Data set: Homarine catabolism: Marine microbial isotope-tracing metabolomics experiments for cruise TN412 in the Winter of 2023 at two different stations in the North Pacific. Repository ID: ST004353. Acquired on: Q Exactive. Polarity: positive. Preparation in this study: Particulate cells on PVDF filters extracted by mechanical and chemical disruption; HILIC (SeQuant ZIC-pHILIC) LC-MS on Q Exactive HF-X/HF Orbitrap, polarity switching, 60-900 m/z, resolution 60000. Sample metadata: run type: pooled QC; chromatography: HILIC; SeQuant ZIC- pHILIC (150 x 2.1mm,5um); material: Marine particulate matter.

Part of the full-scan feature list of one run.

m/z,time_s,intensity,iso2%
111.092,400,3.8e5,-
170.093,400,3.7e5,-
202.109,400,3.6e5,-
138.066,400,3.6e5,-
156.077,400,3.6e5,-
130.098,400,3.5e5,-
165.077,400,3.4e5,-
127.087,400,3.3e5,-
217.120,400,3.3e5,-
116.082,400,3.1e5,-
126.103,400,3.1e5,-
115.087,400,3.0e5,-
100.051,400,3.0e5,-
114.067,400,3.0e5,-
131.082,400,3.0e5,-
148.087,400,2.8e5,-
113.082,400,2.7e5,-
109.076,400,2.6e5,-
145.097,400,2.6e5,-
168.113,400,2.5e5,-
206.104,400,2.4e5,-
176.093,400,2.4e5,-
197.104,400,2.3e5,-
205.109,400,2.2e5,-
164.082,400,2.0e5,-
153.077,400,1.9e5,-
184.108,400,1.8e5,-
196.119,400,1.8e5,-
182.093,400,1.7e5,-
143.082,400,1.7e5,-
234.135,400,1.7e5,-
183.088,400,1.7e5,-
222.135,400,1.7e5,-
168.077,400,1.7e5,-
158.093,400,1.6e5,-
235.130,400,1.6e5,-
211.119,400,1.6e5,-
142.098,400,1.6e5,-
99.092,400,1.6e5,-
182.104,400,1.6e5,-
205.120,400,1.5e5,-
152.093,400,1.5e5,-
209.104,400,1.5e5,-
153.114,400,1.5e5,-
138.078,400,1.4e5,-
180.113,400,1.4e5,-
144.113,400,1.4e5,-
141.066,400,1.4e5,-
166.109,400,1.4e5,-
150.066,400,1.4e5,-
144.077,400,1.3e5,-
236.114,400,1.3e5,-
196.108,400,1.3e5,-
111.067,400,1.3e5,-
221.115,400,1.2e5,-
229.120,400,1.2e5,-
85.040,400,1.2e5,-
157.097,400,1.1e5,-
245.115,400,1.1e5,-
192.088,400,1.0e5,-
261.146,400,1.0e5,-
172.108,400,1.0e5,-
129.103,400,9.4e4,-
185.104,400,9.2e4,-
219.135,400,9.1e4,-
210.099,400,8.8e4,-
210.135,400,8.8e4,-
250.130,400,8.0e4,-
226.130,400,8.0e4,-
156.113,400,7.9e4,-
177.077,400,7.9e4,-
127.098,400,7.9e4,-
274.141,400,7.6e4,-
251.125,400,7.3e4,-
114.055,400,7.2e4,-
181.072,400,7.0e4,-
217.108,400,6.8e4,-
155.082,400,6.7e4,-
194.093,400,6.2e4,-
223.130,400,6.1e4,-
248.126,400,5.7e4,-
191.129,400,5.6e4,-
157.109,400,5.6e4,-
169.097,400,5.3e4,-
209.140,400,5.2e4,-
170.104,400,5.2e4,-
161.082,401,3.1e5,-
138.103,401,2.9e5,-
177.114,401,2.8e5,-
204.125,401,2.5e5,-
219.099,401,2.5e5,-
232.120,401,2.5e5,-
134.071,401,2.2e5,-
218.104,401,2.2e5,-
216.125,401,2.1e5,-
178.098,401,2.1e5,-
188.093,401,2.0e5,-
183.124,401,2.0e5,-
195.088,401,1.9e5,-
259.131,401,1.8e5,-
